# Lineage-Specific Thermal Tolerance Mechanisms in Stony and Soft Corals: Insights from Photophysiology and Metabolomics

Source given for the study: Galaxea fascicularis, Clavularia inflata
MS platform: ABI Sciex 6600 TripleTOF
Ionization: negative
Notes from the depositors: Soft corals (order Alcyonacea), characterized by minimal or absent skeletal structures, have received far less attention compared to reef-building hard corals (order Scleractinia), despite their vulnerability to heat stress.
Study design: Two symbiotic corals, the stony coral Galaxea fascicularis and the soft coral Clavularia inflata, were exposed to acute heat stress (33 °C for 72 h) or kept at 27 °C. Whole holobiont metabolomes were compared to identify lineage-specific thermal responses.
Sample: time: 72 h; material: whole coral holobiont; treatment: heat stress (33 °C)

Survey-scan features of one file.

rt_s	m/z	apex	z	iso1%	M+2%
185	87.973	1.8e6	-	-	-
185	178.018	1.6e6	-	-	-
185	180.030	1.4e6	-	-	-
185	840.003	8.1e5	-	-	-
185	284.979	8.0e5	-	-	-
185	945.011	7.9e5	-	-	-
185	132.955	7.8e5	-	-	-
185	328.484	7.0e5	-	-	-
186	551.244	7.4e6	1	31	-
186	132.868	2.9e6	-	-	-
186	128.010	2.7e6	-	-	-
186	329.483	8.7e5	-	-	-
186	857.519	8.2e5	1	51	-
186	839.337	5.6e5	-	-	-
186	112.999	7.5e6	-	-	-
186	88.004	4.2e6	-	-	-
186	558.238	2.2e6	1	25	64
186	883.534	1.3e6	1	51	-
186	574.216	1.2e6	-	-	-
186	522.274	9.0e5	-	-	-
186	157.037	8.0e5	-	-	-
186	696.000	7.6e5	-	-	-
186	522.260	7.2e5	-	-	-
186	695.336	7.2e5	-	-	-
186	576.213	7.0e5	-	-	-
187	474.344	1.0e7	1	29	-
187	101.024	8.1e6	-	-	-
187	524.336	7.5e6	1	32	36
187	885.550	7.1e6	1	56	24
187	552.310	4.5e6	1	38	-
187	602.302	3.7e6	1	41	-
187	190.036	1.4e6	-	-	-
187	90.035	1.3e6	-	-	-
187	198.954	7.9e5	-	-	-
187	116.035	5.8e5	-	-	-
187	881.519	5.7e5	-	-	-
188	232.971	1.0e7	1	14	49
188	180.016	7.0e6	-	-	-
188	112.015	4.8e6	-	-	-
188	98.025	4.3e6	-	-	-
188	179.032	2.1e6	-	-	-
188	167.021	1.3e6	-	-	-
188	532.299	1.2e6	-	-	-
188	861.549	9.6e5	-	-	-
188	483.309	8.9e5	-	-	-
188	144.057	8.7e5	-	-	-
188	725.316	8.5e5	-	-	-
188	117.046	8.3e5	-	-	-
188	172.026	8.3e5	-	-	-
188	397.260	6.9e5	-	-	-
188	548.380	6.5e5	-	-	-
188	134.884	5.7e6	-	-	-
188	558.335	4.8e6	1	29	39
188	528.310	3.8e6	1	23	96
188	578.303	2.6e6	1	37	26
188	127.015	1.8e6	-	-	-
188	273.939	1.5e6	-	-	-
188	112.923	1.2e6	-	-	-
188	254.008	1.1e6	-	-	-
188	161.842	9.2e5	-	-	-
188	86.001	7.5e5	-	-	-
188	161.036	7.1e5	-	-	-
188	225.036	6.3e5	-	-	-
188	111.031	6.1e5	-	-	-
188	157.087	5.4e5	-	-	-
189	178.927	3.5e6	-	-	-
189	582.378	3.5e6	1	34	-
189	180.924	2.8e6	-	-	-
189	436.284	2.5e6	-	-	-
189	117.021	2.2e6	-	-	-
189	168.914	1.8e6	-	-	-
189	556.319	1.8e6	1	28	-
189	577.303	1.3e6	-	-	-
189	159.845	8.5e5	-	-	-
189	194.956	8.5e5	-	-	-
189	123.020	7.4e5	-	-	-
189	123.902	6.9e5	-	-	-
189	194.906	6.5e5	-	-	-
189	170.833	6.1e5	-	-	-
189	526.295	5.8e5	-	-	-
189	628.327	5.8e5	-	-	-
190	506.326	4.8e6	1	24	-
190	159.906	3.4e6	-	-	-
190	192.959	2.9e6	-	-	-
190	152.937	2.6e6	-	-	-
190	154.934	2.2e6	-	-	-
190	580.363	2.1e6	-	-	-
190	205.946	1.8e6	-	-	-
190	261.135	1.7e6	-	-	-
190	139.897	1.5e6	-	-	-
190	170.911	1.4e6	-	-	-
190	281.249	1.2e6	-	-	-
190	565.363	1.1e6	-	-	-
190	207.943	9.7e5	-	-	-
190	231.018	7.7e5	-	-	-
190	193.000	7.2e5	-	-	-
190	163.840	6.4e5	-	-	-
190	186.079	5.7e5	-	-	-
190	299.187	5.2e5	-	-	-
190	182.930	4.6e6	1	15	39
190	118.965	1.7e6	-	-	-
190	132.900	1.3e6	-	-	-
190	137.892	1.0e6	-	-	-
190	138.031	8.5e5	-	-	-
190	141.895	7.9e5	-	-	-
190	161.010	6.4e5	-	-	-
190	114.921	6.3e5	-	-	-
190	209.949	6.2e5	-	-	-
190	165.837	5.9e5	-	-	-
190	863.564	5.6e5	-	-	-
190	176.035	5.2e5	-	-	-
190	171.832	5.1e5	-	-	-
191	126.971	7.9e6	-	-	-
191	93.009	7.2e6	-	-	-
191	136.892	7.0e6	-	-	-
191	504.310	5.7e6	1	27	-
191	578.347	3.3e6	1	29	-
191	655.519	3.0e6	1	43	-
191	105.046	2.8e6	-	-	-
191	128.968	2.6e6	-	-	-
191	122.000	2.0e6	-	-	-
191	554.303	1.7e6	1	24	-
191	119.025	1.4e6	-	-	-
191	279.233	1.2e6	-	-	-
191	561.331	1.2e6	-	-	-
191	86.001	9.3e5	-	-	-
191	169.834	8.5e5	-	-	-
191	759.328	7.8e5	-	-	-
191	133.041	7.2e5	-	-	-
191	120.962	6.4e5	-	-	-
191	167.837	6.0e5	-	-	-
191	508.377	5.5e5	-	-	-
192	87.020	6.8e6	-	-	-
192	205.000	3.5e6	1	8	-
192	176.981	3.0e6	1	16	42
192	134.000	2.2e6	-	-	-
192	100.004	2.1e6	-	-	-
192	531.305	9.8e5	-	-	-
192	97.004	6.7e5	-	-	-
192	111.009	6.6e5	-	-	-
192	155.866	5.9e5	-	-	-
192	179.072	5.5e5	-	-	-
192	224.069	5.2e5	-	-	-
192	568.399	7.5e6	1	32	-
192	255.233	5.5e6	1	17	-
192	537.332	3.8e6	1	26	-
192	551.384	3.6e6	1	27	-
192	124.052	2.7e6	-	-	-
192	113.036	2.6e6	-	-	-
192	544.355	2.6e6	1	27	-
192	174.044	9.2e5	-	-	-
192	747.361	9.1e5	-	-	-
192	783.337	8.9e5	-	-	-
192	476.352	7.9e5	-	-	-
192	94.005	7.7e5	-	-	-
192	506.362	7.1e5	-	-	-
192	194.047	6.7e5	-	-	-
192	71.279	6.4e5	-	-	-
192	159.068	6.3e5	-	-	-
192	149.036	5.4e5	-	-	-
192	197.058	5.3e5	-	-	-
193	303.233	5.0e6	1	25	-
193	283.264	4.7e6	-	-	-
193	627.488	2.2e6	1	42	23
193	134.036	2.2e6	-	-	-
193	301.218	1.7e6	-	-	-
193	106.005	1.6e6	-	-	-
193	169.062	1.6e6	-	-	-
193	524.279	1.3e6	-	-	-
193	275.202	1.2e6	-	-	-
193	156.057	9.7e5	-	-	-
193	98.976	7.4e5	-	-	-
193	160.052	6.9e5	-	-	-
193	155.036	6.7e5	-	-	-
193	148.052	6.3e5	-	-	-
193	562.338	5.8e5	-	-	-
194	480.345	2.9e6	1	35	-
194	554.383	1.6e6	-	-	-
194	975.488	1.3e6	1	59	42
194	159.966	7.5e5	-	-	-
194	921.501	5.9e5	-	-	-
194	150.031	5.2e5	-	-	-
194	427.138	5.1e5	-	-	-
194	413.241	5.9e5	-	-	-
195	448.320	9.6e6	1	26	-
195	82.041	5.0e6	-	-	-
195	540.368	2.0e6	-	-	-
195	213.026	2.0e6	-	-	-
195	229.003	1.8e6	-	-	-
195	939.511	1.6e6	1	53	-
195	284.268	9.2e5	-	-	-
195	498.263	6.6e5	-	-	-
195	147.068	5.9e5	-	-	-
195	196.010	5.2e5	-	-	-
196	478.294	2.3e6	1	30	-
196	114.020	1.6e6	-	-	-
196	372.107	8.3e5	-	-	-
196	119.947	6.4e5	-	-	-
196	139.051	5.7e5	-	-	-
197	96.057	1.4e6	-	-	-
